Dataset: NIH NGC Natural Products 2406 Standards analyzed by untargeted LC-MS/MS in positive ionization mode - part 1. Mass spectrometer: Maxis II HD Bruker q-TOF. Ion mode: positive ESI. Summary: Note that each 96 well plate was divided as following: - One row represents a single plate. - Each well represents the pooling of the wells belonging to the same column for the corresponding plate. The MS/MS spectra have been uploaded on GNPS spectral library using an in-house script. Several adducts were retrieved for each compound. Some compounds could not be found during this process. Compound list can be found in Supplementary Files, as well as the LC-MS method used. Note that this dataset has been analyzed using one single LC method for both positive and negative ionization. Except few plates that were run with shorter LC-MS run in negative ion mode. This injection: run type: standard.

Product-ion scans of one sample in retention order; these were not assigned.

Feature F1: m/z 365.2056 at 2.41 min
[peak_mz=172.935 int=61 / peak_mz=190.056 int=65 / peak_mz=192.067 int=564 / peak_mz=193.048 int=83 / peak_mz=193.072 int=97 / peak_mz=207.076 int=122 / peak_mz=235.111 int=96 / peak_mz=236.092 int=297 / peak_mz=237.096 int=119 / peak_mz=253.117 int=63 / peak_mz=279.138 int=78 / peak_mz=297.147 int=1000 / peak_mz=298.146 int=69 / peak_mz=365.209 int=121]

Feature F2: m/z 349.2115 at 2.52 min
[peak_mz=176.070 int=173 / peak_mz=177.077 int=58 / peak_mz=191.085 int=61 / peak_mz=192.091 int=176 / peak_mz=193.100 int=79 / peak_mz=205.096 int=64 / peak_mz=206.108 int=79 / peak_mz=220.098 int=107 / peak_mz=221.101 int=59 / peak_mz=237.125 int=85 / peak_mz=263.144 int=76 / peak_mz=281.152 int=1000 / peak_mz=282.154 int=121 / peak_mz=349.211 int=88]

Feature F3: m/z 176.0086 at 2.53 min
[peak_mz=76.998 int=172 / peak_mz=86.005 int=237 / peak_mz=86.982 int=94 / peak_mz=94.869 int=62 / peak_mz=94.982 int=115 / peak_mz=95.009 int=1000 / peak_mz=95.117 int=59 / peak_mz=103.997 int=69 / peak_mz=104.015 int=88 / peak_mz=107.002 int=244 / peak_mz=116.007 int=457 / peak_mz=117.000 int=143 / peak_mz=125.012 int=75 / peak_mz=129.174 int=82]

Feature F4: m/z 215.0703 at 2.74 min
[peak_mz=76.999 int=309 / peak_mz=86.005 int=339 / peak_mz=86.085 int=180 / peak_mz=95.010 int=602 / peak_mz=96.009 int=240 / peak_mz=100.018 int=166 / peak_mz=104.015 int=1000 / peak_mz=115.054 int=231 / peak_mz=115.989 int=127 / peak_mz=116.006 int=807 / peak_mz=125.012 int=428 / peak_mz=126.012 int=238 / peak_mz=144.068 int=127 / peak_mz=146.007 int=947]

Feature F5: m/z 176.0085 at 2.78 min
[peak_mz=77.989 int=54 / peak_mz=86.005 int=561 / peak_mz=86.994 int=223 / peak_mz=95.010 int=1000 / peak_mz=96.006 int=189 / peak_mz=102.956 int=78 / peak_mz=104.015 int=389 / peak_mz=107.994 int=92 / peak_mz=108.013 int=85 / peak_mz=108.995 int=56 / peak_mz=116.006 int=739 / peak_mz=117.007 int=61 / peak_mz=125.011 int=137 / peak_mz=137.007 int=95]

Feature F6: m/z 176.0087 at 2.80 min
[peak_mz=76.999 int=221 / peak_mz=78.989 int=95 / peak_mz=86.005 int=91 / peak_mz=87.006 int=208 / peak_mz=95.009 int=1000 / peak_mz=96.001 int=201 / peak_mz=97.001 int=114 / peak_mz=99.006 int=103 / peak_mz=104.014 int=613 / peak_mz=107.000 int=93 / peak_mz=116.008 int=664 / peak_mz=125.013 int=86 / peak_mz=137.003 int=133 / peak_mz=146.007 int=413]

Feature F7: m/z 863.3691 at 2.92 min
[peak_mz=120.044 int=69 / peak_mz=130.065 int=193 / peak_mz=148.040 int=45 / peak_mz=172.078 int=59 / peak_mz=187.051 int=111 / peak_mz=261.106 int=45 / peak_mz=277.098 int=45 / peak_mz=304.111 int=467 / peak_mz=305.110 int=147 / peak_mz=346.121 int=243 / peak_mz=347.107 int=120 / peak_mz=432.195 int=1000 / peak_mz=433.197 int=221]

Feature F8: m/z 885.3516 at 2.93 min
[peak_mz=155.087 int=46 / peak_mz=173.101 int=62 / peak_mz=191.107 int=92 / peak_mz=295.095 int=55 / peak_mz=335.135 int=44 / peak_mz=336.141 int=46 / peak_mz=365.131 int=49 / peak_mz=439.001 int=222 / peak_mz=440.989 int=76 / peak_mz=442.168 int=51 / peak_mz=443.162 int=73 / peak_mz=444.158 int=96 / peak_mz=454.176 int=1000 / peak_mz=455.179 int=278]

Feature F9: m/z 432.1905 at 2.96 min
[peak_mz=120.046 int=219 / peak_mz=130.065 int=1000 / peak_mz=144.082 int=142 / peak_mz=146.025 int=283 / peak_mz=187.050 int=635 / peak_mz=277.094 int=94 / peak_mz=286.102 int=365 / peak_mz=304.111 int=879 / peak_mz=305.103 int=315 / peak_mz=316.112 int=99 / peak_mz=341.000 int=128 / peak_mz=346.124 int=317 / peak_mz=347.110 int=294 / peak_mz=432.194 int=254]

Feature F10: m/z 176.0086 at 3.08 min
[peak_mz=77.002 int=153 / peak_mz=86.003 int=127 / peak_mz=86.990 int=69 / peak_mz=95.010 int=1000 / peak_mz=104.015 int=237 / peak_mz=107.001 int=241 / peak_mz=109.989 int=61 / peak_mz=116.006 int=231 / peak_mz=125.013 int=67 / peak_mz=134.985 int=54 / peak_mz=137.000 int=64]

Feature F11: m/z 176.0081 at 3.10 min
[peak_mz=77.988 int=97 / peak_mz=86.003 int=646 / peak_mz=86.994 int=72 / peak_mz=95.010 int=1000 / peak_mz=95.976 int=89 / peak_mz=104.016 int=617 / peak_mz=107.002 int=207 / peak_mz=109.988 int=94 / peak_mz=116.007 int=312 / peak_mz=125.011 int=63 / peak_mz=137.008 int=91 / peak_mz=139.975 int=52 / peak_mz=146.007 int=208 / peak_mz=147.010 int=78]

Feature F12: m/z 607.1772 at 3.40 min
[peak_mz=165.054 int=241 / peak_mz=269.044 int=47 / peak_mz=327.051 int=340 / peak_mz=328.055 int=60 / peak_mz=337.040 int=104 / peak_mz=338.037 int=59 / peak_mz=391.086 int=128 / peak_mz=419.079 int=142 / peak_mz=451.104 int=246 / peak_mz=452.112 int=69 / peak_mz=469.115 int=1000 / peak_mz=470.120 int=178]
